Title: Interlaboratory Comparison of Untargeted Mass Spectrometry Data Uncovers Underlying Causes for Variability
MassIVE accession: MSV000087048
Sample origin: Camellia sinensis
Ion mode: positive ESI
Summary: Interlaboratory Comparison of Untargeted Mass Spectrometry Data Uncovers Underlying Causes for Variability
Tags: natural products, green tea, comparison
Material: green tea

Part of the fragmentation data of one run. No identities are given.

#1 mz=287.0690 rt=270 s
123.0456|204
139.0401|1000
147.0468|146
149.1589|98
163.0434|100
165.9103|129
179.0379|110
193.0485|168
206.9401|180
206.9942|127
231.8582|126
249.0483|338
259.0551|94
271.0997|109

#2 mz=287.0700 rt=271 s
95.0843|95
109.1018|135
113.0611|89
123.0435|271
139.0403|1000
149.1364|78
158.1077|83
163.0394|140
165.9112|95
177.0567|114
205.0499|125
247.0348|85
249.0472|228
273.0734|84

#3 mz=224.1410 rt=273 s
79.0556|76
91.0531|56
93.0708|259
97.9685|128
101.9506|111
119.0499|47
121.0656|285
137.9659|45
140.0026|96
141.9581|62
149.0087|64
163.0060|101
165.0556|1000
166.0591|108

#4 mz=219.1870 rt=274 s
81.0694|37
118.9273|39
119.0491|91
121.1021|73
136.9323|372
161.1330|67
163.0372|53
175.1469|58
178.1229|75
203.1426|1000
204.1481|177

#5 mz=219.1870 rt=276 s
92.0510|42
118.9200|160
119.0493|198
119.0873|47
121.1006|79
135.1205|70
136.9317|1000
147.1219|46
163.0394|111
175.1472|46
178.1223|157
203.1434|506
203.1806|68
204.1469|95

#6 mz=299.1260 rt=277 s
170.0992|192
179.0317|295
184.0613|192
211.0533|1000
212.0609|269
240.9353|227
254.0894|340
255.0259|282
267.0680|205
271.0880|477
283.1671|295
286.0381|492
286.0567|598
287.0542|456

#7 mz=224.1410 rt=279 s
58.0657|26
60.0807|45
79.0548|79
93.0706|334
97.9691|49
101.9500|165
121.0648|223
137.9665|20
141.9373|24
141.9578|31
142.9829|24
165.0553|1000
166.0605|113
182.9621|22

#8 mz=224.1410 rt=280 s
79.0553|63
81.0704|62
83.0858|65
93.0703|349
97.1023|71
101.9501|158
119.0491|90
121.0648|323
163.1483|145
165.0556|1000
166.0572|84
180.1745|238
181.1616|100
208.1694|241

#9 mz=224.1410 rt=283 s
60.0808|46
79.0536|90
91.0553|46
93.0704|363
97.9698|47
101.9484|152
119.0499|50
121.0651|223
138.9701|45
141.9588|54
165.0551|1000
166.0584|98
168.0983|45
177.1028|41

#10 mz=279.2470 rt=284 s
81.0706|426
95.0857|426
107.0854|160
109.1023|318
121.1030|164
123.1164|212
135.1163|270
149.1329|129
161.1351|144
177.0880|1000
201.0459|181
207.0999|374
243.2129|290
261.2194|692

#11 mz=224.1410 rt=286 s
58.0645|35
60.0839|37
79.0541|83
93.0706|442
97.9692|95
101.9496|172
119.0505|38
121.0657|387
138.9705|34
141.9333|34
141.9660|36
142.9778|34
165.0547|1000
166.0589|106

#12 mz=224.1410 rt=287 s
58.0659|51
60.0811|29
79.0551|93
93.0696|366
97.9698|69
101.9501|143
119.0518|58
121.0656|243
137.9639|36
138.9705|29
141.9357|33
142.9756|34
165.0558|1000
166.0592|96
